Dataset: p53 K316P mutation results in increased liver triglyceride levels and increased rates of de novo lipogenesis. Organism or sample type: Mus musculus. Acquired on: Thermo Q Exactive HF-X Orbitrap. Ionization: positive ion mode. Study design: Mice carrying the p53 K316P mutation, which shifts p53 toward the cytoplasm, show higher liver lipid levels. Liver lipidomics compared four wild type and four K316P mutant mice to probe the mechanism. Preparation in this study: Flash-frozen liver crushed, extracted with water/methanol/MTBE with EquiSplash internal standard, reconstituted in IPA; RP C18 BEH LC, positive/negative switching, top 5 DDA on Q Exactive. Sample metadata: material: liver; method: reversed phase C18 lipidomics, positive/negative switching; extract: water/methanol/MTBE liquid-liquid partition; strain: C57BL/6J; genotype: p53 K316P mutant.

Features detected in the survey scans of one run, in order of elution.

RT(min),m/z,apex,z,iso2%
2.06,613.4917,7.4e6,1,-
2.06,397.3789,3.7e6,1,-
2.06,383.3632,3.3e6,1,-
2.06,297.2425,2.5e6,1,-
2.06,301.2655,9.3e5,-,-
2.06,593.5254,8.9e5,-,-
2.06,336.2120,8.6e5,-,-
2.06,592.5134,8.0e5,-,-
2.06,597.5183,6.7e5,-,-
2.06,209.1537,5.8e5,-,-
2.06,341.3163,4.5e5,-,-
2.08,340.2945,2.0e6,-,-
2.08,354.3115,4.1e5,-,-
2.10,422.3266,6.2e5,-,-
2.10,487.3511,5.4e5,-,-
2.12,615.5075,2.4e6,-,-
2.12,282.2701,1.2e6,-,-
2.12,430.4043,1.0e6,1,-
2.12,361.2728,7.7e5,-,-
2.12,212.2009,5.3e5,-,-
2.12,344.2561,5.3e5,-,-
2.14,264.2403,3.4e6,1,-
2.14,559.5200,2.0e6,1,-
2.14,591.5096,1.7e6,-,-
2.14,218.6968,6.7e5,-,-
2.14,262.2529,6.1e5,-,-
2.14,446.3992,5.5e5,-,-
2.14,594.5282,4.6e5,-,-
2.14,522.3769,3.9e5,-,-
2.16,261.2213,1.5e7,1,-
2.19,233.2264,8.3e6,1,-
2.19,243.2108,4.1e6,1,-
2.19,355.3319,7.6e5,1,-
2.21,518.3243,7.1e6,1,8
2.21,335.2177,2.1e6,-,-
2.21,399.2509,8.4e5,1,-
2.23,372.3109,1.6e6,1,-
2.25,475.3507,4.5e6,1,-
2.25,655.3159,4.7e5,-,-
2.25,768.5370,4.1e5,-,-
2.27,491.3249,8.7e5,-,-
2.30,310.2738,6.1e5,-,-
2.30,294.2792,3.9e5,-,-
2.32,590.3220,2.0e6,1,-
2.32,898.6094,6.6e5,1,-
2.32,550.3294,4.2e5,-,-
2.34,398.3266,2.4e6,1,-
2.34,854.5833,1.3e6,1,16
2.34,606.2957,4.4e5,-,-
2.37,810.5571,2.3e6,1,12
2.37,316.2401,9.2e5,1,-
2.39,468.3086,2.0e6,1,-
2.39,603.4719,7.1e5,-,-
2.39,293.2474,3.8e5,-,-
2.41,322.2721,1.3e6,1,-
2.41,332.2560,1.1e6,1,100
2.41,332.3311,9.8e5,1,-
2.41,226.2166,9.7e5,-,-
2.41,258.2792,5.2e5,-,-
2.41,372.2068,4.3e5,-,-
2.41,548.2748,4.2e5,-,-
2.41,621.4836,4.1e5,-,-
2.41,598.2593,4.0e5,-,-
2.43,766.5311,3.0e6,1,-
2.43,385.2737,1.9e6,1,-
2.43,356.2326,1.7e6,1,32
2.43,253.2526,1.3e6,1,-
2.43,341.3052,1.1e6,-,-
2.43,299.2581,9.4e5,-,-
2.43,342.3110,6.5e5,-,-
2.43,554.4893,5.7e5,-,-
2.43,385.3791,5.3e5,-,-
2.43,501.3666,4.8e5,-,-
2.43,648.4773,4.0e5,-,-
2.45,448.3421,3.1e6,1,-
2.45,526.2931,2.6e6,1,-
2.45,526.3285,9.8e5,1,-
2.45,308.2948,8.5e5,1,-
2.45,639.4946,5.1e5,-,-
2.45,650.4952,5.0e5,-,-
2.48,489.3665,1.5e7,1,4
2.48,425.2145,8.0e6,1,4
2.48,566.3219,5.4e6,1,-
2.48,678.4788,5.1e6,1,17
2.48,722.5053,4.1e6,1,12
2.48,505.3406,2.5e6,1,-
2.48,441.1887,1.3e6,1,-
2.48,403.2327,1.2e6,1,-
2.48,582.2956,1.1e6,1,-
2.48,507.2481,7.4e5,1,-
2.48,467.3846,6.4e5,-,-
2.48,511.4221,5.9e5,-,-
2.48,605.4884,5.5e5,-,-
2.48,276.2324,5.2e5,-,-
2.50,298.2741,8.9e6,1,3
2.50,307.2633,1.1e6,-,-
2.50,1063.6726,6.9e5,1,-
2.50,340.3209,5.5e5,-,-
2.50,442.3684,5.1e5,1,-
2.50,526.4330,4.8e5,-,-
